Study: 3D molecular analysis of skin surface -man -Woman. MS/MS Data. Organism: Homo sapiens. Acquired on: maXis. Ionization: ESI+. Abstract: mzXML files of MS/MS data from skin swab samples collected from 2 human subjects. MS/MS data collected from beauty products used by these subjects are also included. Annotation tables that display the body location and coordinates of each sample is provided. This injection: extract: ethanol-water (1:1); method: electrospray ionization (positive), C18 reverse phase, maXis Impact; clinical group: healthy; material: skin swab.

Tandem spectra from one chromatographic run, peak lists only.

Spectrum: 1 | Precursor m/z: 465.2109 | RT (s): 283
mz | abundance
--- | ---
99.0782 | 43
135.0779 | 33
137.0607 | 59
139.0813 | 39
193.9201 | 32
214.1038 | 40
251.1301 | 35
255.0437 | 33
265.1448 | 41
274.0729 | 39
275.0876 | 100
279.0244 | 33
285.1653 | 40
289.1451 | 39
292.1344 | 33
295.2178 | 41
312.1668 | 44
352.1781 | 46
363.2374 | 33
406.2266 | 36
409.2126 | 49
424.2535 | 33
430.2766 | 39
449.2111 | 36
460.2680 | 42
462.2599 | 37
463.2262 | 41
463.2727 | 81

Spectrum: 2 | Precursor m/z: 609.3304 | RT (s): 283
mz | abundance
--- | ---
181.0826 | 36
240.0795 | 33
245.1295 | 36
248.1301 | 38
261.2281 | 40
299.1154 | 32
321.1735 | 36
323.0918 | 40
325.1844 | 33
333.2157 | 34
364.2168 | 38
384.2248 | 31
386.1505 | 39
393.1872 | 36
394.2298 | 31
435.7352 | 47
439.2905 | 37
441.1948 | 40
451.2050 | 30
493.1807 | 34
518.0046 | 31
549.2988 | 31
553.2944 | 34
557.6382 | 33
593.3583 | 30
607.3525 | 30
607.7959 | 36
609.3385 | 100

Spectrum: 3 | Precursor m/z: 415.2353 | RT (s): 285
mz | abundance
--- | ---
135.0730 | 38
155.0191 | 42
171.0971 | 36
187.0743 | 42
188.1074 | 32
191.0754 | 38
193.9474 | 50
227.0703 | 34
227.1121 | 46
235.1274 | 27
295.2006 | 48
302.6744 | 17
306.1052 | 31
307.2310 | 42
319.1109 | 59
319.2282 | 40
329.4003 | 36
333.1787 | 30
349.2180 | 24
359.2194 | 32
373.1855 | 38
377.2336 | 40
379.2465 | 35
382.7274 | 56
399.0451 | 42
413.2016 | 38
413.3142 | 38
415.2332 | 100

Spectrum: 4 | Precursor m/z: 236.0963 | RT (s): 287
mz | abundance
--- | ---
90.9851 | 78
95.0447 | 67
125.0377 | 100
153.0257 | 33
163.0838 | 73
165.9349 | 25
167.1009 | 69
177.0881 | 88
193.0585 | 92
209.0517 | 73
221.1113 | 96
223.1076 | 53
233.0929 | 84
234.1059 | 86
234.1516 | 78

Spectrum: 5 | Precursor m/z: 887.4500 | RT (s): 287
mz | abundance
--- | ---
133.0565 | 30
163.0758 | 25
193.1636 | 37
205.0448 | 23
207.0705 | 23
209.0802 | 24
232.0549 | 31
302.1109 | 37
393.0125 | 30
402.3357 | 33
427.2134 | 26
453.2482 | 24
455.2168 | 100
456.2233 | 37
457.1847 | 27
463.2221 | 25
463.4320 | 35
471.1852 | 24
550.6417 | 28
597.2952 | 25
613.1841 | 26
673.7117 | 27
677.3898 | 25
803.4813 | 37
803.5603 | 37
838.1896 | 29
853.2618 | 30
878.8516 | 38

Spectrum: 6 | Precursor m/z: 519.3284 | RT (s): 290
mz | abundance
--- | ---
132.9876 | 36
149.0898 | 37
216.7470 | 40
219.1270 | 37
225.1457 | 42
238.1246 | 57
250.1684 | 37
253.0287 | 38
306.2269 | 37
356.2339 | 39
380.1149 | 37
385.2413 | 36
410.1704 | 37
417.1939 | 40
430.1516 | 37
435.2273 | 36
457.6614 | 46
461.2750 | 39
465.2676 | 41
471.1851 | 37
473.1789 | 37
489.2984 | 42
490.3204 | 41
501.3439 | 41
505.2271 | 37
516.2742 | 44
517.2659 | 48
517.3162 | 100

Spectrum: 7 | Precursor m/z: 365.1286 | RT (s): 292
mz | abundance
--- | ---
123.1157 | 72
135.0569 | 56
139.0740 | 83
159.0948 | 89
169.0182 | 79
171.1154 | 70
175.0720 | 67
190.0973 | 56
196.0681 | 95
199.1233 | 67
216.9993 | 46
223.8993 | 61
232.1400 | 84
235.7352 | 51
244.1671 | 49
249.1449 | 72
274.8539 | 49
285.1950 | 53
289.1412 | 75
310.3053 | 56
311.2281 | 56
335.1872 | 68
338.2515 | 56
345.8083 | 89
349.1697 | 79
349.2255 | 70
363.1720 | 100
363.2141 | 40

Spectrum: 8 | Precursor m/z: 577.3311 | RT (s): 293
mz | abundance
--- | ---
87.9057 | 60
99.0444 | 55
109.0650 | 70
230.1459 | 62
231.1161 | 53
242.9123 | 63
255.1482 | 53
281.1692 | 55
282.1211 | 53
331.2018 | 60
333.2551 | 63
359.1591 | 63
374.1552 | 55
391.2157 | 53
395.2889 | 55
398.8942 | 81
400.1832 | 55
439.1480 | 53
463.1583 | 53
469.2003 | 71
500.1938 | 62
531.2972 | 75
533.6671 | 66
540.3290 | 67
571.0605 | 69
575.2684 | 66
575.3207 | 100
577.3331 | 66

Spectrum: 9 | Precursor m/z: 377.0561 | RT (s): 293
mz | abundance
--- | ---
102.0339 | 7
109.0992 | 7
133.1002 | 7
141.9073 | 7
176.0741 | 8
194.0226 | 7
199.8485 | 11
206.0237 | 16
207.0993 | 8
214.9371 | 8
224.0346 | 9
233.1173 | 9
249.1465 | 7
253.9796 | 8
266.1597 | 8
284.3352 | 9
296.1379 | 8
309.2095 | 8
319.1714 | 10
320.1536 | 9
321.1800 | 9
328.9092 | 8
332.1006 | 8
374.1975 | 7
375.2202 | 11
375.2592 | 7
375.2712 | 7
377.0602 | 100

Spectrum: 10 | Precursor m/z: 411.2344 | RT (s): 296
mz | abundance
--- | ---
101.0551 | 21
175.1088 | 17
184.0377 | 20
187.0579 | 19
213.1376 | 23
221.1855 | 19
228.0671 | 21
229.1293 | 8
231.0767 | 14
247.1305 | 20
257.0401 | 22
273.1801 | 18
301.1907 | 17
303.1940 | 18
337.1870 | 18
349.0915 | 13
359.2269 | 12
363.2177 | 20
375.2531 | 18
391.2353 | 13
392.2358 | 18
393.2259 | 13
394.2606 | 19
396.2470 | 22
409.1474 | 14
409.2159 | 16
409.2659 | 27
411.2296 | 100

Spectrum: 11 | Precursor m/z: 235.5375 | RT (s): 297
mz | abundance
--- | ---
80.9593 | 28
99.9815 | 26
111.0276 | 29
117.0399 | 38
147.9862 | 31
155.0181 | 34
156.0169 | 37
177.0871 | 30
180.0312 | 28
194.9827 | 25
195.0244 | 24
197.0151 | 100
206.0266 | 35
209.9900 | 71
211.2068 | 26
213.0068 | 33
214.0772 | 31
214.1005 | 37
215.0270 | 65
217.1184 | 26
218.1618 | 26
224.0343 | 58
227.0324 | 38
227.0733 | 28
227.9970 | 51
229.9979 | 25
231.8640 | 25
233.0789 | 42

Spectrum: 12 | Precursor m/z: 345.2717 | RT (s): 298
mz | abundance
--- | ---
105.0414 | 8
105.0720 | 7
107.0871 | 8
122.9282 | 7
123.8390 | 8
141.0717 | 6
146.1062 | 8
161.0996 | 6
163.0797 | 6
163.0990 | 8
181.1763 | 7
226.1068 | 6
226.1418 | 8
226.2164 | 100
227.2168 | 26
229.0393 | 8
230.1129 | 10
235.2040 | 8
240.1812 | 6
254.0465 | 12
255.0531 | 12
257.9539 | 10
291.1961 | 10
299.2737 | 7
300.2730 | 8
329.2165 | 7
343.1348 | 7
345.2749 | 79

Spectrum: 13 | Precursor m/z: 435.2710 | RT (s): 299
mz | abundance
--- | ---
110.0714 | 21
137.0396 | 22
193.0727 | 14
197.0841 | 19
219.1274 | 21
221.9916 | 14
241.1506 | 22
247.1433 | 22
251.1930 | 19
252.1656 | 13
264.7882 | 22
291.1485 | 19
303.2013 | 14
322.1620 | 17
323.0450 | 19
333.7242 | 16
359.2085 | 15
363.1689 | 15
377.0756 | 16
380.0730 | 14
380.2088 | 22
389.2345 | 15
417.2638 | 15
419.2502 | 19
420.2778 | 19
433.2526 | 53
433.4404 | 14
435.2744 | 100

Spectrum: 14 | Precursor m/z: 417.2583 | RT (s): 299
mz | abundance
--- | ---
133.0958 | 33
173.1078 | 35
177.1694 | 28
207.0594 | 29
212.0844 | 32
212.1452 | 29
219.0979 | 27
221.0555 | 32
223.0605 | 22
229.1371 | 33
241.1413 | 41
243.1328 | 34
261.1057 | 22
263.0842 | 25
263.1261 | 35
267.1565 | 33
305.0305 | 35
321.1233 | 29
321.1554 | 22
351.2484 | 35
355.2210 | 30
359.2198 | 30
375.2112 | 31
377.0526 | 100
378.0850 | 51
380.2631 | 35
399.2325 | 22
400.2393 | 39

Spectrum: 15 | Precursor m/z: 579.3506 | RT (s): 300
mz | abundance
--- | ---
125.0980 | 45
245.1418 | 52
261.1154 | 46
277.1456 | 37
283.1654 | 43
289.1076 | 47
293.1420 | 38
310.1605 | 54
337.1070 | 38
339.0869 | 38
352.1890 | 44
362.2023 | 44
366.1487 | 41
379.2121 | 37
388.2377 | 42
392.2008 | 40
419.2013 | 65
447.2814 | 38
453.7322 | 57
461.2271 | 51
489.2773 | 49
514.1880 | 44
519.2722 | 44
545.2888 | 37
576.3331 | 42
577.3307 | 100
577.8109 | 47
579.3586 | 88

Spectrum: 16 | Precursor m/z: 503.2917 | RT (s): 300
mz | abundance
--- | ---
151.0773 | 100
227.1335 | 63
233.0782 | 78
235.0788 | 83
239.0565 | 68
251.1331 | 75
265.1511 | 73
281.1360 | 71
295.0911 | 63
328.1483 | 83
330.2248 | 70
346.1381 | 67
353.2282 | 100
355.0822 | 63
369.2056 | 67
378.2282 | 63
383.6902 | 67
385.1692 | 71
403.2672 | 75
411.2441 | 76
426.2233 | 71
433.1794 | 63
445.2758 | 78
465.2986 | 100
500.2877 | 68
500.8978 | 65
501.1939 | 71
501.3178 | 71

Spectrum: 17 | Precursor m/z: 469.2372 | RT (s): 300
mz | abundance
--- | ---
124.0826 | 8
127.1094 | 11
133.0841 | 10
137.1302 | 10
139.1091 | 11
161.0497 | 10
163.1190 | 9
181.1251 | 10
201.1053 | 9
238.1615 | 13
279.1568 | 8
280.1287 | 10
283.1616 | 10
283.9928 | 9
284.1672 | 9
289.1613 | 9
293.1825 | 9
296.1412 | 12
304.1442 | 10
338.1817 | 10
353.2127 | 9
360.2271 | 8
378.2354 | 9
435.7093 | 9
449.2962 | 9
451.2651 | 10
467.2646 | 17
469.2441 | 100

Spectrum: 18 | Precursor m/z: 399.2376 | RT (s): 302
mz | abundance
--- | ---
97.0989 | 29
107.0868 | 29
115.0778 | 20
116.9493 | 19
133.1001 | 25
142.9999 | 29
176.1136 | 22
197.0473 | 17
197.1340 | 25
205.1588 | 18
209.1463 | 20
211.1321 | 25
220.0058 | 28
227.1211 | 41
259.9968 | 22
273.0977 | 29
299.1594 | 18
307.0982 | 37
313.2147 | 24
342.1460 | 29
345.2455 | 40
349.0763 | 19
352.9133 | 22
353.0816 | 18
357.1285 | 17
358.1786 | 26
382.1548 | 23
399.2368 | 100

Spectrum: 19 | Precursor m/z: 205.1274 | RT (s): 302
mz | abundance
--- | ---
97.9460 | 38
102.0418 | 37
125.9585 | 20
134.0709 | 31
177.1690 | 26
178.1121 | 65
190.9845 | 33
205.1313 | 100

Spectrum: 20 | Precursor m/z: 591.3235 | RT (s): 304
mz | abundance
--- | ---
125.1023 | 45
127.0803 | 49
132.8776 | 53
137.0860 | 65
218.1412 | 44
244.1235 | 47
257.3114 | 45
261.1504 | 49
287.1882 | 49
300.2001 | 46
309.1597 | 54
333.1859 | 58
339.1781 | 47
382.0112 | 51
383.1791 | 45
408.2260 | 50
411.1790 | 49
419.2333 | 44
441.6665 | 53
476.2755 | 54
477.1881 | 48
487.1482 | 58
515.2891 | 57
534.6513 | 47
556.3171 | 55
571.3552 | 88
589.3231 | 55
591.3297 | 100

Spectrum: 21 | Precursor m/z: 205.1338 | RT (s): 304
mz | abundance
--- | ---
98.9731 | 21
127.1094 | 19
141.0502 | 23
160.9908 | 17
165.9914 | 22
172.1139 | 26
176.0952 | 13
178.1268 | 28
179.1250 | 16
189.1243 | 26
205.1307 | 100

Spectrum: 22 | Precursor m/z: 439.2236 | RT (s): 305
mz | abundance
--- | ---
141.9618 | 86
184.1647 | 53
204.9852 | 67
209.0286 | 63
221.0583 | 65
233.1904 | 70
243.1729 | 54
261.1151 | 61
267.1079 | 74
289.1514 | 63
293.1043 | 54
300.1244 | 63
321.2050 | 58
328.1913 | 63
329.2595 | 93
333.1788 | 77
339.1672 | 58
377.2067 | 53
396.9805 | 61
397.1867 | 63
407.2134 | 81
413.2367 | 61
419.2050 | 72
421.2615 | 58
436.2784 | 82
437.2168 | 100
437.2426 | 86
437.2776 | 79

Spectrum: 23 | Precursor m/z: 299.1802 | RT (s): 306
mz | abundance
--- | ---
100.1149 | 34
125.0601 | 32
153.1243 | 17
155.0960 | 47
155.1902 | 17
164.9162 | 39
183.1047 | 29
190.0753 | 30
209.1523 | 31
210.0889 | 40
215.1998 | 34
217.9737 | 52
233.1509 | 40
235.2861 | 30
239.2322 | 32
240.2314 | 100
247.1619 | 30
251.1738 | 27
253.1365 | 24
255.0623 | 36
257.2448 | 33
257.2731 | 26
258.2413 | 37
261.2084 | 31
286.0898 | 45
295.0703 | 19
295.8982 | 21
297.1629 | 25

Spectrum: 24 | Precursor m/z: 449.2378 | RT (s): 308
mz | abundance
--- | ---
78.9412 | 75
136.1089 | 62
165.0899 | 70
172.1791 | 100
175.1456 | 77
192.1084 | 67
209.1119 | 100
214.0392 | 68
224.1375 | 62
265.1409 | 82
267.1020 | 88
301.0662 | 63
319.1818 | 75
323.2162 | 58
335.1750 | 63
339.1266 | 58
353.1078 | 75
359.2436 | 62
371.1810 | 68
389.2377 | 67
412.7462 | 85
417.1980 | 87
435.2523 | 70
443.7476 | 70
446.8472 | 60
447.2324 | 77
447.2721 | 72
447.7101 | 73

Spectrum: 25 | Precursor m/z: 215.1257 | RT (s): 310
mz | abundance
--- | ---
74.9452 | 38
103.9729 | 40
105.0534 | 100
137.9215 | 37
197.1340 | 14

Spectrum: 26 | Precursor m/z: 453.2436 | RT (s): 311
mz | abundance
--- | ---
107.0848 | 73
110.1025 | 56
125.0956 | 58
129.0623 | 53
134.1078 | 47
173.1258 | 46
179.1003 | 59
193.9334 | 49
207.1163 | 47
211.1141 | 51
252.1272 | 44
265.2154 | 68
314.8690 | 55
323.2197 | 47
337.2123 | 44
340.9874 | 79
366.0909 | 67
389.2652 | 55
395.2490 | 54
399.1920 | 41
413.2801 | 64
416.3650 | 74
417.2589 | 51
435.2149 | 64
437.3059 | 53
440.3579 | 47
451.2525 | 100
451.3011 | 68

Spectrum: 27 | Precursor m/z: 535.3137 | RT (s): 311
mz | abundance
--- | ---
106.1148 | 35
106.9530 | 41
121.0243 | 37
191.1496 | 41
205.1332 | 47
209.1061 | 40
234.9502 | 57
257.0782 | 42
263.0094 | 40
263.0611 | 39
301.1905 | 42
307.1994 | 44
311.1610 | 40
337.0917 | 44
359.2380 | 40
418.3248 | 37
468.8249 | 37
475.2662 | 43
480.4412 | 37
485.1819 | 49
487.1567 | 36
490.1970 | 42
501.3112 | 41
532.2500 | 36
532.3247 | 37
533.3101 | 100
533.3790 | 64
535.3130 | 90

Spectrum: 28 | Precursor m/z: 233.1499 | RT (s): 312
mz | abundance
--- | ---
99.9914 | 12
105.0412 | 14
105.8772 | 11
114.9690 | 12
135.0522 | 16
135.0892 | 16
160.8595 | 22
167.2065 | 17
175.1088 | 12
192.0974 | 8
197.0475 | 12
201.8483 | 5
205.0136 | 18
214.1790 | 16
218.1088 | 14
231.1372 | 14
233.1499 | 100

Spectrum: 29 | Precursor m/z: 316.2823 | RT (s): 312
mz | abundance
--- | ---
98.9750 | 29
106.0452 | 26
132.0826 | 30
139.1162 | 22
141.0786 | 10
149.0558 | 37
179.1830 | 27
192.1995 | 33
197.1900 | 29
199.1990 | 34
232.0307 | 23
234.7734 | 23
249.1119 | 20
249.2407 | 27
250.2441 | 30
254.2460 | 22
255.0972 | 20
261.1086 | 19
261.2437 | 10
263.2065 | 27
280.2621 | 100
280.3486 | 12
280.7987 | 12
282.1511 | 33
282.2179 | 27
283.1549 | 22
298.2732 | 24
299.2938 | 27

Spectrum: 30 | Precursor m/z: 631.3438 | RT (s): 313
mz | abundance
--- | ---
123.0427 | 83
183.0319 | 72
191.1001 | 70
214.1091 | 92
227.1278 | 77
254.1349 | 95
261.0989 | 78
271.1541 | 73
295.2000 | 68
321.1977 | 73
333.1786 | 88
336.1023 | 80
355.1942 | 100
375.2260 | 72
383.1751 | 77
389.1240 | 72
393.1902 | 100
399.2438 | 68
411.1991 | 75
436.0126 | 70
481.2008 | 90
488.1546 | 75
488.2206 | 80
501.2223 | 78
573.4026 | 73
628.2946 | 72
628.8875 | 73
629.3562 | 80

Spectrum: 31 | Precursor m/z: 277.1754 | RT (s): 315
mz | abundance
--- | ---
106.0679 | 98
161.0947 | 67
165.1287 | 100
168.9434 | 14
202.1260 | 88
229.9923 | 81
255.0215 | 69
261.1831 | 79
275.1646 | 88

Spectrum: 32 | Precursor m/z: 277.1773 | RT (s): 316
mz | abundance
--- | ---
92.0401 | 10
126.8270 | 5
136.9115 | 18
139.0038 | 16
139.0319 | 15
145.1024 | 15
149.0609 | 13
149.0998 | 18
163.1244 | 8
211.9859 | 13
229.0303 | 13
230.0012 | 13
246.1713 | 11
257.2512 | 14
264.9503 | 13
275.1084 | 18
277.1796 | 100

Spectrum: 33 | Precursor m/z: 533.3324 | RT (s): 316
mz | abundance
--- | ---
90.0479 | 49
99.0842 | 52
191.0839 | 42
195.1086 | 54
253.1084 | 51
261.1138 | 51
261.1541 | 50
263.1262 | 48
285.1719 | 44
311.9311 | 62
331.2058 | 44
348.0256 | 42
366.1335 | 44
390.1933 | 42
392.2365 | 52
469.2828 | 44
492.2979 | 45
495.2390 | 54
499.8206 | 48
513.3896 | 46
515.3309 | 100
515.9589 | 43
519.1829 | 54
530.2866 | 42
530.3257 | 45
530.9680 | 57
531.3037 | 60
531.3285 | 51

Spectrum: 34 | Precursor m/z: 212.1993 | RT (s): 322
mz | abundance
--- | ---
110.0923 | 3
152.9176 | 11
163.8420 | 9
170.1484 | 8
174.8010 | 10
183.0887 | 10
193.1584 | 8
193.9781 | 7
195.1236 | 12
203.8158 | 11
210.2391 | 5
212.2007 | 100

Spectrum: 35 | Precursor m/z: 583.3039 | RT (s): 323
mz | abundance
--- | ---
105.0800 | 18
119.0922 | 15
147.1182 | 19
167.1061 | 15
201.1646 | 20
211.0997 | 21
219.0505 | 16
243.0735 | 17
255.2880 | 24
262.1065 | 23
294.1751 | 14
337.1613 | 13
359.1024 | 19
415.2347 | 16
425.2125 | 14
435.2400 | 20
444.2720 | 14
492.2308 | 15
517.2427 | 22
528.1316 | 14
543.3198 | 17
546.6233 | 22
547.3309 | 16
576.3519 | 20
581.3011 | 14
581.3607 | 16
581.4327 | 21
583.3054 | 100

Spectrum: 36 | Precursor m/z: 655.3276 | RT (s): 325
mz | abundance
--- | ---
112.1123 | 24
117.0678 | 23
132.0849 | 32
151.1162 | 28
193.1139 | 25
197.0027 | 23
209.1148 | 30
211.0621 | 29
227.0612 | 24
228.1121 | 23
261.0474 | 33
291.1277 | 34
298.1689 | 26
337.0955 | 27
408.2620 | 26
409.2036 | 27
415.1151 | 25
456.1385 | 25
464.4910 | 29
467.2464 | 23
475.1770 | 24
477.2836 | 25
503.2026 | 23
596.0264 | 34
599.2280 | 27
652.3428 | 28
653.1855 | 24
655.3268 | 100

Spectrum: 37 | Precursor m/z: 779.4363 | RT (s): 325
mz | abundance
--- | ---
201.1335 | 29
206.1236 | 24
283.0243 | 40
297.2005 | 29
372.2516 | 29
383.2608 | 26
384.1965 | 25
395.1422 | 32
422.2134 | 28
437.1812 | 54
508.3143 | 29
534.8721 | 26
536.2861 | 24
565.3005 | 24
581.2790 | 29
637.3257 | 23
643.3696 | 24
655.6346 | 24
664.6912 | 29
666.0723 | 24
691.1713 | 24
731.4465 | 24
741.4231 | 23
775.3652 | 23
776.3464 | 31
777.3727 | 24
777.4742 | 34
779.4397 | 100

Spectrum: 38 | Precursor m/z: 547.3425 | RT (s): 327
mz | abundance
--- | ---
107.0868 | 49
135.1632 | 47
217.1457 | 94
217.7885 | 42
263.1418 | 53
276.8470 | 64
286.2209 | 47
319.0360 | 46
347.1973 | 45
355.3067 | 46
369.1667 | 46
369.2245 | 42
369.2662 | 47
372.2554 | 56
387.2376 | 100
388.2394 | 86
389.2299 | 43
417.2305 | 54
435.2648 | 50
447.2554 | 48
510.3490 | 55
511.3316 | 72
526.9977 | 68
529.3337 | 53
545.2770 | 43
545.3202 | 44
545.6743 | 54
547.3391 | 57

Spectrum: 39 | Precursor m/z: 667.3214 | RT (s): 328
mz | abundance
--- | ---
134.1055 | 65
186.1144 | 93
211.0938 | 65
237.1520 | 64
241.1564 | 69
263.0966 | 95
301.1478 | 80
303.2112 | 65
337.1100 | 91
363.2100 | 65
401.2386 | 80
462.2631 | 76
469.7735 | 76
474.3227 | 84
509.3109 | 75
529.1061 | 69
533.2943 | 69
563.1966 | 100
582.2103 | 75
615.3497 | 71
620.4158 | 80
633.2823 | 91
639.4076 | 64
653.3177 | 76
653.3686 | 75
662.5070 | 82
664.4089 | 76
665.3173 | 76

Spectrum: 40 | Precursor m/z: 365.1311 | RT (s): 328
mz | abundance
--- | ---
146.0867 | 13
146.9902 | 10
151.0721 | 13
163.0758 | 12
167.0366 | 13
168.1368 | 16
169.1293 | 18
181.0768 | 13
251.1579 | 12
252.0672 | 16
258.2348 | 14
272.7131 | 8
275.1111 | 12
278.2297 | 9
290.7745 | 10
307.1680 | 16
340.1169 | 10
345.1938 | 10
346.0782 | 15
351.9345 | 8
356.6962 | 17
361.1494 | 9
362.7890 | 12
363.1696 | 12
363.1970 | 18
363.2116 | 12
363.2270 | 14
365.1334 | 100

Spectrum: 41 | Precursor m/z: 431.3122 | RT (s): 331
mz | abundance
--- | ---
78.9412 | 35
115.1077 | 38
173.1206 | 36
185.0461 | 28
203.1794 | 39
249.1306 | 43
254.2511 | 100
255.2579 | 34
258.9164 | 27
285.1309 | 38
302.7365 | 36
311.1540 | 40
318.6593 | 41
341.2520 | 38
345.2640 | 41
350.1556 | 41
368.0890 | 33
392.1607 | 36
400.0792 | 27
401.2266 | 28
403.1505 | 29
411.2675 | 27
413.2315 | 30
414.2436 | 29
420.2729 | 38
424.2155 | 29
429.2732 | 48
429.3140 | 32

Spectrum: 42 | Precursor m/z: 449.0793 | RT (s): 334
mz | abundance
--- | ---
139.1161 | 13
149.0217 | 14
206.0407 | 19
241.1501 | 15
262.1257 | 13
306.2025 | 7
311.1364 | 18
312.1765 | 18
337.1867 | 13
344.1444 | 18
347.1750 | 11
353.3098 | 5
369.2393 | 8
375.2027 | 18
375.3994 | 6
376.9396 | 9
388.1507 | 13
407.0443 | 15
415.2913 | 16
420.0852 | 19
424.2196 | 9
444.8886 | 10
446.3340 | 11
447.1501 | 14
447.1995 | 15
447.2408 | 23
447.2761 | 31
449.0799 | 100

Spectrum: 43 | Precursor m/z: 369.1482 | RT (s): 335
mz | abundance
--- | ---
105.0697 | 8
123.1156 | 8
155.0254 | 18
211.0591 | 6
211.2153 | 11
241.1965 | 9
268.0331 | 3
268.2123 | 5
268.2614 | 100
268.7929 | 5
269.2597 | 10
269.3250 | 4
269.8381 | 5
312.1378 | 15
330.1337 | 9
331.2268 | 8
341.2410 | 11
348.2625 | 10
348.3405 | 3
349.1879 | 10
351.2440 | 8
355.1716 | 14
366.1327 | 11
367.0016 | 4
367.2026 | 11
367.2838 | 12
369.1486 | 35

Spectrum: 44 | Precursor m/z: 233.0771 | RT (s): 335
mz | abundance
--- | ---
99.9277 | 21
119.0834 | 24
131.0871 | 21
158.9642 | 16
178.9991 | 28
193.9944 | 29
226.1241 | 33
231.0705 | 28
231.1045 | 34
231.1401 | 26
233.0788 | 100

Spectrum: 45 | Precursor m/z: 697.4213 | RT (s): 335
mz | abundance
--- | ---
81.9905 | 33
109.0649 | 57
118.1448 | 37
153.0995 | 49
202.0236 | 33
209.0399 | 35
283.1682 | 36
312.1378 | 41
333.1675 | 33
391.1366 | 36
449.1515 | 32
453.2651 | 38
459.2851 | 33
467.2575 | 36
471.3061 | 35
481.2704 | 47
492.3145 | 42
509.3340 | 59
521.3153 | 32
559.3394 | 32
660.1115 | 31
678.3795 | 31
679.3824 | 31
681.4363 | 66
683.2039 | 38
683.4069 | 32
695.3716 | 47
697.4169 | 100

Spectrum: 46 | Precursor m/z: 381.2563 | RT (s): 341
mz | abundance
--- | ---
171.0683 | 35
173.0787 | 26
195.0715 | 23
199.1399 | 34
209.0514 | 29
228.8310 | 27
248.1201 | 24
249.0615 | 33
267.1475 | 31
268.1406 | 26
269.0833 | 30
290.9306 | 31
293.2403 | 26
295.1794 | 36
303.1938 | 24
303.2249 | 24
306.2442 | 36
325.2517 | 27
327.8305 | 27
334.1637 | 31
340.0618 | 28
347.8911 | 24
363.2781 | 33
373.7122 | 30
374.2048 | 29
379.2074 | 35
379.3276 | 29
381.2610 | 100

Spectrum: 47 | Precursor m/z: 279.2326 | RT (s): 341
mz | abundance
--- | ---
135.0799 | 45
147.1157 | 26
195.1910 | 41
203.2334 | 44
217.1515 | 26
221.1261 | 26
227.1721 | 26
235.0906 | 38
236.9405 | 32
237.1488 | 25
245.2316 | 40
248.1608 | 45
258.8812 | 20
259.0702 | 31
260.2633 | 10
261.0312 | 29
277.1438 | 28
277.1797 | 59
277.2120 | 42
279.2337 | 100

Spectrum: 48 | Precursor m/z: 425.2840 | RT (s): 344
mz | abundance
--- | ---
98.9077 | 11
105.0371 | 17
107.0827 | 13
125.0978 | 7
127.0937 | 11
137.1419 | 15
141.0171 | 10
150.1317 | 13
171.1022 | 14
173.1324 | 13
215.0887 | 13
265.1603 | 14
280.1686 | 19
287.1510 | 9
287.2083 | 14
314.1983 | 10
337.2270 | 12
345.1643 | 14
363.7526 | 16
364.1513 | 6
381.1090 | 12
384.1965 | 8
399.2238 | 18
418.2801 | 18
423.2077 | 11
423.2814 | 13
423.7320 | 7
425.2851 | 100

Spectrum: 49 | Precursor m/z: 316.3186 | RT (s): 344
mz | abundance
--- | ---
117.9068 | 19
140.0801 | 13
149.0556 | 12
161.8984 | 10
163.0756 | 19
165.0437 | 16
171.0994 | 19
193.1551 | 5
199.0161 | 8
207.0702 | 14
225.0827 | 8
227.0668 | 11
235.1056 | 16
279.0467 | 14
279.2229 | 13
282.0904 | 9
296.2367 | 22
297.2292 | 14
314.2650 | 15
316.3188 | 100

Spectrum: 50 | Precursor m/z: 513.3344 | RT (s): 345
mz | abundance
--- | ---
116.0019 | 29
129.0531 | 23
135.0543 | 22
143.1068 | 24
166.1039 | 26
171.0577 | 27
183.1259 | 23
191.0640 | 26
195.0601 | 25
209.1490 | 25
235.0995 | 21
241.0819 | 32
245.1628 | 22
246.1455 | 26
303.1532 | 46
319.2170 | 22
325.0217 | 35
358.2009 | 22
358.6606 | 21
390.1094 | 22
428.2049 | 22
433.2899 | 21
495.2373 | 25
496.3453 | 22
510.3484 | 21
511.2885 | 22
511.3422 | 54
513.3411 | 100

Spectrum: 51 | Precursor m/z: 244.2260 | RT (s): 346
mz | abundance
--- | ---
95.0834 | 30
109.1022 | 24
113.0773 | 26
135.0522 | 31
139.1113 | 34
140.0000 | 28
141.0901 | 32
147.1083 | 25
178.9829 | 24
183.0747 | 28
199.0330 | 25
202.0148 | 24
205.1281 | 28
207.1361 | 38
209.8404 | 16
212.1474 | 30
218.1790 | 38
222.1392 | 17
225.1875 | 26
226.2251 | 28
227.1986 | 33
232.1091 | 22
233.0714 | 17
240.1063 | 24
242.1802 | 26
242.2204 | 21
242.2855 | 19
244.2272 | 100
